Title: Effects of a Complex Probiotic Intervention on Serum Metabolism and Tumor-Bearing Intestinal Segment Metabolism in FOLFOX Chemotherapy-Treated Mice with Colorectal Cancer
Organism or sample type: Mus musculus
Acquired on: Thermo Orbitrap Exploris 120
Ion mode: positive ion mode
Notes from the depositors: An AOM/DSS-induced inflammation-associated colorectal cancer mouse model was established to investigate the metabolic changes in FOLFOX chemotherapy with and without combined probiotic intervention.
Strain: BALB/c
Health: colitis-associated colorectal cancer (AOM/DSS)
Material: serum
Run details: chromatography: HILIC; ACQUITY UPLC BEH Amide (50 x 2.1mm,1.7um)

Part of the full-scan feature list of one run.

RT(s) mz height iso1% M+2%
106 590.381 6.4e5 - -
106 76.841 4.5e5 - -
106 142.035 4.4e5 - -
106 99.055 3.7e5 - -
106 90.055 3.3e5 - -
106 154.079 2.9e5 - -
106 410.290 2.6e5 - -
106 654.925 2.5e5 - -
106 81.045 2.4e5 - -
107 622.479 8.7e5 - -
107 70.065 5.5e5 - -
107 128.082 5.2e5 - -
107 391.777 4.5e5 - -
107 620.464 4.1e5 - -
107 121.301 2.8e5 - -
107 142.086 2.5e5 - -
108 300.199 2.6e6 24 -
108 181.028 1.5e6 - -
108 75.061 1.3e6 - -
108 526.330 5.8e5 - -
108 630.446 5.8e5 - -
108 713.497 5.5e5 - -
108 1151.796 5.4e5 - -
108 75.172 5.3e5 - -
108 1081.717 4.8e5 87 -
108 688.545 4.6e5 - -
108 140.118 4.2e5 - -
108 130.159 4.2e5 - -
108 131.093 4.1e5 - -
108 905.612 4.0e5 - -
108 454.291 3.2e5 - -
108 136.086 3.1e5 - -
108 157.974 2.3e5 - -
108 549.374 2.4e6 - -
108 673.526 1.5e6 47 -
108 342.264 1.4e6 - -
108 1131.826 8.9e5 76 -
108 1129.809 8.7e5 38 -
108 118.634 7.8e5 - -
108 697.524 7.0e5 - -
108 545.397 6.9e5 - -
108 646.419 5.6e5 - -
108 584.309 5.0e5 - -
108 632.465 4.9e5 - -
108 118.746 4.8e5 - -
108 122.071 3.8e5 - -
108 85.076 3.1e5 - -
108 174.149 2.9e5 - -
108 84.044 2.9e5 - -
109 506.360 2.3e6 31 -
109 829.677 1.9e6 49 -
109 494.360 1.8e6 33 -
109 536.371 1.8e6 33 -
109 661.527 1.2e6 35 -
109 1003.708 1.0e6 40 -
109 604.432 8.9e5 - -
109 564.327 8.6e5 - -
109 165.051 7.4e5 - -
109 827.661 6.8e5 - -
109 116.415 6.0e5 - -
109 125.071 5.8e5 - -
109 116.191 5.5e5 - -
109 122.081 4.8e5 - -
109 219.076 4.0e5 - -
109 622.339 3.7e5 - -
110 831.693 2.2e6 47 -
110 115.967 1.6e6 21 -
110 1127.797 8.8e5 - -
110 108.055 8.8e5 - -
110 504.345 8.0e5 - -
110 528.310 4.9e5 - -
110 541.329 4.8e5 - -
110 130.587 3.4e5 - -
110 999.680 1.2e6 67 55
110 158.012 1.1e6 - -
110 1049.660 1.1e6 60 90
110 1103.794 1.0e6 45 -
110 115.743 9.9e5 - -
110 1099.765 9.6e5 48 -
110 532.337 8.5e5 - -
110 534.354 4.2e5 - -
110 113.071 3.7e5 - -
111 502.327 2.5e6 30 -
111 140.002 2.4e6 - -
111 566.416 1.9e6 36 -
111 521.291 1.6e6 - -
111 600.399 1.6e6 - -
111 985.661 9.9e5 - -
111 578.392 8.9e5 - -
111 1101.778 8.4e5 - -
111 1040.166 8.3e5 - -
111 618.308 7.9e5 - -
111 1077.624 6.5e5 - -
111 602.415 5.9e5 - -
111 113.076 5.9e5 - -
111 592.434 5.5e5 - -
112 112.964 2.3e6 - -
112 115.519 2.0e6 25 -
112 455.187 1.6e6 - -
112 1027.664 1.3e6 46 -
112 745.587 1.3e6 - -
112 598.387 1.2e6 - -
112 184.077 1.1e6 - -
112 228.098 1.1e6 - -
112 479.333 1.1e6 - -
112 961.660 1.0e6 - -
112 1052.670 8.7e5 70 -
112 130.086 8.1e5 - -
112 576.400 8.0e5 - -
112 83.060 7.3e5 - -
112 1039.159 7.3e5 - -
112 279.646 6.9e5 - -
112 527.815 6.6e5 - -
112 98.975 5.6e5 - -
112 127.031 5.4e5 - -
112 803.661 5.4e5 - -
112 340.247 4.8e5 - -
112 1029.627 4.4e5 - -
112 84.081 3.6e5 - -
112 1013.653 2.7e6 63 -
112 464.312 2.5e6 23 -
112 110.186 2.4e6 - -
112 497.390 1.9e6 - -
112 997.625 1.8e6 45 -
112 497.294 1.5e6 - -
112 1045.628 1.3e6 81 -
112 110.298 1.2e6 - -
112 592.334 9.8e5 - -
112 594.485 8.4e5 - -
112 124.086 8.1e5 - -
112 1051.160 7.9e5 125 -
112 1077.687 6.5e5 92 -
112 810.976 5.5e5 - -
112 1002.658 5.4e5 - -
113 1057.720 2.7e6 57 -
113 118.186 2.5e6 - -
113 795.428 1.9e6 - -
113 1119.731 1.7e6 73 -
113 1117.718 1.5e6 - -
113 592.471 1.5e6 - -
113 118.298 1.5e6 - -
113 596.371 1.4e6 - -
113 1062.658 1.4e6 - -
113 120.853 1.3e6 - -
113 989.657 1.1e6 - -
113 1085.653 1.1e6 - -
113 594.310 1.1e6 - -
113 1070.638 9.6e5 61 -
113 933.628 6.1e5 - -
113 1075.665 6.0e5 - -
113 539.313 5.8e5 - -
113 144.982 3.2e5 - -
114 480.308 2.4e6 - -
114 1105.719 2.2e6 55 -
114 771.428 2.1e6 - -
114 1025.653 1.6e6 - -
114 560.369 1.4e6 - -
114 328.247 9.5e5 - -
114 120.964 8.9e5 - -
114 136.085 8.5e5 - -
114 551.312 7.7e5 - -
114 717.552 2.5e6 36 -
114 121.301 1.7e6 - -
114 590.384 1.5e6 - -
114 316.248 1.3e6 - -
114 751.463 1.2e6 - -
114 564.439 1.2e6 - -
114 576.343 1.1e6 - -
114 602.393 9.9e5 - -
114 199.001 9.6e5 - -
115 118.746 2.5e6 - -
115 116.527 2.3e6 - -
115 705.554 2.3e6 - -
115 1059.732 1.9e6 - -
115 133.553 8.8e5 - -
115 121.077 6.5e5 - -
116 116.192 2.4e6 - -
116 131.094 1.3e6 - -
116 118.410 1.2e6 - -
116 1053.686 2.6e6 58 -
116 100.622 2.2e6 - -
116 909.547 2.2e6 - -
116 507.361 1.5e6 - -
116 130.590 7.9e5 - -
117 104.107 2.6e6 - -
117 115.631 2.2e6 - -
117 521.383 2.1e6 - -
117 130.587 9.6e5 - -
118 113.301 2.4e6 - -
118 113.412 1.4e6 - -
118 578.395 1.1e6 - -
118 113.076 2.4e6 - -
118 130.086 1.7e6 - -
119 861.548 2.1e6 - -
119 124.086 1.9e6 - -
119 127.031 1.9e6 - -
119 1026.661 1.2e6 - -
119 1053.629 1.0e6 - -
120 124.083 9.6e5 - -
120 124.210 9.2e5 - -
120 124.336 6.4e5 - -
120 866.577 2.0e6 - -
120 515.314 1.6e6 71 -
120 496.044 1.5e6 - -
120 1029.625 1.4e6 - -
120 507.324 1.1e6 - -
121 554.391 1.7e6 - -
121 594.307 1.4e6 - -
121 987.639 1.0e6 - -
122 516.305 1.7e6 - -
122 813.683 1.6e6 32 15
122 995.607 1.3e6 46 -
122 532.281 1.3e6 - -
122 971.607 7.4e5 - -
122 888.567 5.6e5 - -
122 300.216 2.6e5 - -
122 516.249 2.2e6 27 -
122 931.577 2.0e6 - -
122 416.337 1.8e6 - -
122 492.308 1.7e6 - -
122 569.342 1.3e6 21 -
122 414.322 1.2e6 25 -
122 138.055 1.2e6 - -
122 574.315 7.5e5 - -
122 582.320 7.2e5 - -
122 812.542 5.4e5 - -
122 370.259 4.3e5 - -
122 130.086 3.8e5 - -
122 705.584 2.3e5 - -
122 603.302 1.7e5 - -
123 540.366 2.3e6 32 -
123 492.249 1.9e6 - -
123 506.264 1.8e6 - -
123 490.291 1.6e6 23 -
123 786.600 1.4e6 59 -
123 562.325 1.0e6 29 -
123 436.282 9.6e5 - -
123 760.582 9.2e5 - -
123 782.569 8.8e5 47 -
123 171.149 6.2e5 - -
123 313.273 5.4e5 - -
123 170.117 5.4e5 - -
123 88.076 5.0e5 - -
123 279.159 4.6e5 - -
123 784.583 4.4e5 47 -
123 100.039 4.1e5 - -
123 114.091 3.7e5 - -
123 466.293 3.4e5 - -
123 566.321 3.3e5 - -
123 582.293 3.2e5 - -
123 921.588 3.1e5 - -
123 342.336 2.7e5 - -
123 188.128 2.2e5 - -
123 629.544 2.0e5 - -
123 632.313 1.9e5 - -
123 102.055 1.7e5 - -
123 834.601 1.7e5 - -
123 788.545 1.4e5 - -
123 911.555 1.4e5 - -
123 601.278 1.3e5 - -
124 758.569 2.7e6 43 -
124 584.371 1.9e6 31 -
124 558.319 1.6e6 29 24
124 466.329 1.2e6 - -
124 85.076 8.5e5 - -
124 452.277 7.6e5 - -
124 248.168 6.8e5 - -
124 810.600 6.1e5 57 30
124 583.255 5.9e5 - -
124 326.196 5.4e5 - -
124 514.230 4.6e5 - -
124 498.257 4.6e5 - -
124 806.568 4.5e5 55 -
124 490.326 3.8e5 - -
124 149.023 3.7e5 - -
124 539.390 2.9e5 - -
124 231.141 2.1e5 - -
124 926.522 2.0e5 - -
124 188.023 1.5e5 - -
124 628.500 1.4e5 - -
124 762.596 1.2e5 - -
124 84.286 1.1e5 - -
124 358.259 2.0e6 21 -
124 412.306 1.0e6 27 -
124 479.229 5.7e5 29 -
124 275.142 4.8e5 - -
124 203.081 4.4e5 - -
124 381.253 3.4e5 - -
124 211.039 3.3e5 - -
124 588.365 2.0e5 - -
124 526.351 1.5e5 - -
124 672.409 1.5e5 - -
124 170.012 1.3e5 - -
124 734.570 1.0e5 - -
125 111.055 2.3e6 - -
125 584.335 1.9e6 31 11
125 169.076 1.5e6 - -
125 114.066 6.3e5 - -
125 452.313 6.2e5 - -
125 171.092 5.7e5 18 -
125 462.334 5.1e5 24 -
125 274.274 4.3e5 - -
125 159.076 3.7e5 - -
125 177.066 2.7e5 - -
125 658.286 2.7e5 - -
125 920.585 2.7e5 - -
125 140.118 2.6e5 - -
125 130.159 2.5e5 - -
125 99.055 2.2e5 - -
125 196.080 2.1e5 - -
125 145.076 1.9e5 - -
125 570.458 1.9e5 - -
125 228.196 1.6e5 - -
125 162.066 1.5e5 - -
125 606.319 1.3e5 - -
125 376.142 1.1e5 - -
125 170.071 9.6e4 - -
125 88.051 7.0e4 - -
126 240.102 2.5e6 16 -
126 386.290 2.1e6 24 -
126 440.313 2.0e6 24 -
126 130.065 3.4e5 - -
126 128.071 1.8e5 - -
126 476.309 1.7e5 - -
126 186.066 1.4e5 - -
126 694.421 1.2e5 - -
126 114.055 1.1e5 - -
126 115.050 1.0e5 - -
126 139.915 9.6e4 - -
126 167.082 9.6e4 - -
126 230.121 8.8e4 - -
126 150.055 8.3e4 - -
126 146.081 7.6e4 - -
126 226.180 6.9e4 - -
126 80.948 6.8e4 - -
126 512.335 1.4e6 - -
126 388.306 1.1e6 23 -
126 118.032 1.1e6 - -
126 297.144 9.5e5 - -
126 352.150 6.6e5 18 -
126 552.402 4.5e5 28 -
126 84.044 2.5e5 - -
126 356.243 2.0e5 - -
126 370.174 1.5e5 - -
126 354.200 1.5e5 - -
126 149.071 1.1e5 - -
126 139.123 1.1e5 - -
126 308.139 8.9e4 - -
126 150.977 7.5e4 - -
127 384.274 1.4e6 22 -
127 128.082 9.0e5 - -
127 319.126 8.5e5 14 -
127 332.218 7.1e5 17 -
127 286.201 5.7e5 15 -
127 86.096 4.8e5 - -
127 534.319 4.7e5 32 -
127 122.071 3.7e5 - -
127 248.131 3.7e5 - -
127 158.129 2.6e5 - -
127 116.071 2.3e5 - -
127 598.290 2.3e5 - -
127 135.092 2.3e5 - -
127 716.436 1.3e5 63 -
127 276.090 1.1e5 - -
127 107.967 1.1e5 - -
127 132.077 9.6e4 - -
127 106.040 7.2e4 - -
127 183.149 4.9e4 - -
128 279.134 1.4e6 - -
128 335.100 5.3e5 - -
128 439.364 4.8e5 - -
128 180.065 1.6e5 - -
128 554.382 1.5e5 - -
128 112.087 1.5e5 - -
128 199.180 1.3e5 - -
128 342.202 1.1e5 - -
128 244.191 5.3e4 - -
128 512.371 1.0e6 26 -
128 562.349 8.4e5 27 10
128 258.108 4.9e5 - -
128 126.066 3.6e5 - -
128 536.371 2.1e5 - -
128 273.181 1.9e5 - -
128 296.064 1.4e5 - -
128 206.117 1.4e5 - -
128 280.090 1.2e5 - -
128 354.227 8.9e4 - -
128 290.269 8.0e4 - -
128 281.090 4.6e4 - -
129 108.056 1.5e6 - -
129 578.322 4.7e5 - -
129 437.349 2.7e5 - -
129 186.112 2.6e5 - -
129 510.320 1.8e5 - -
129 382.258 1.6e5 - -
129 550.313 1.5e5 - -
129 222.087 6.9e4 - -
129 638.499 5.7e4 - -
130 413.349 7.0e5 - -
130 500.277 2.9e5 - -
